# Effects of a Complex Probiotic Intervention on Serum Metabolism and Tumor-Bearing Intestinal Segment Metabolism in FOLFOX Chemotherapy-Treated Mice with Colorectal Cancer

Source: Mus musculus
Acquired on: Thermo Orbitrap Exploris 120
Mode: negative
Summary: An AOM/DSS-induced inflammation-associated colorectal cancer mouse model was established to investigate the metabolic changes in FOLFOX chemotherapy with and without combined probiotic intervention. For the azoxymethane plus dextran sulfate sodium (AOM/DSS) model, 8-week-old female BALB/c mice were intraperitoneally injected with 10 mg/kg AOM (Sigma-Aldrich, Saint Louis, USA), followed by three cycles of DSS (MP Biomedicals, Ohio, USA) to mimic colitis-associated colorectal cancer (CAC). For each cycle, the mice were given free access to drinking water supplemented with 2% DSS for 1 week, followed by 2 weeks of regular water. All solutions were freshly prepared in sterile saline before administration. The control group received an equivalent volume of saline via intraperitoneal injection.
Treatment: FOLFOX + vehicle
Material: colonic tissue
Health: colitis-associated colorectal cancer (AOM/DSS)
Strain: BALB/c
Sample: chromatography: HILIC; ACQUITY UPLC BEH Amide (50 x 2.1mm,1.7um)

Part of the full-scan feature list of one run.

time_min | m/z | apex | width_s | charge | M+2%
0.77 | 75.033 | 2.2e5 | 13 | - | -
0.77 | 666.287 | 1.3e5 | 3 | - | -
0.78 | 145.014 | 1.0e6 | 22 | - | -
0.78 | 447.204 | 9.8e5 | 19 | - | -
0.78 | 580.289 | 6.1e5 | 9 | 1 | -
0.78 | 234.033 | 5.6e5 | 19 | - | -
0.78 | 481.255 | 4.9e5 | 21 | 1 | -
0.78 | 982.561 | 3.5e5 | 6 | 1 | -
0.78 | 704.331 | 3.3e5 | 10 | - | -
0.78 | 355.065 | 3.1e5 | 16 | - | -
0.78 | 210.043 | 2.8e5 | 9 | - | -
0.78 | 346.040 | 2.6e5 | 12 | - | -
0.78 | 533.148 | 2.4e5 | 7 | - | -
0.78 | 549.121 | 2.3e5 | 10 | - | -
0.78 | 306.082 | 1.9e5 | 15 | - | -
0.78 | 608.284 | 1.7e5 | 4 | - | -
0.78 | 304.028 | 1.7e5 | 10 | - | -
0.78 | 591.352 | 1.6e5 | 11 | - | -
0.79 | 690.314 | 4.9e5 | 11 | 1 | -
0.79 | 169.011 | 3.3e5 | 11 | - | -
0.79 | 97.040 | 3.2e5 | 28 | - | -
0.79 | 1011.566 | 3.1e5 | 8 | 1 | -
0.79 | 671.300 | 2.8e5 | 9 | - | -
0.79 | 694.285 | 2.4e5 | 6 | - | -
0.79 | 120.020 | 2.2e5 | 28 | - | -
0.79 | 316.005 | 2.1e5 | 7 | - | -
0.79 | 384.048 | 1.7e5 | 11 | - | -
0.81 | 83.013 | 8.0e5 | 23 | - | -
0.81 | 389.089 | 4.7e5 | 3 | - | -
0.81 | 583.266 | 4.0e5 | 10 | 1 | -
0.81 | 599.238 | 3.2e5 | 9 | - | -
0.81 | 702.276 | 2.2e5 | 9 | - | -
0.81 | 710.257 | 1.7e5 | 3 | - | -
0.81 | 272.942 | 1.5e5 | 5 | - | -
0.81 | 402.006 | 1.3e5 | 15 | - | -
0.82 | 606.220 | 1.2e6 | 3 | - | -
0.82 | 703.327 | 8.2e5 | 11 | - | -
0.82 | 469.225 | 8.0e5 | 3 | - | -
0.82 | 468.258 | 3.2e5 | 3 | - | -
0.82 | 280.029 | 2.1e5 | 15 | - | -
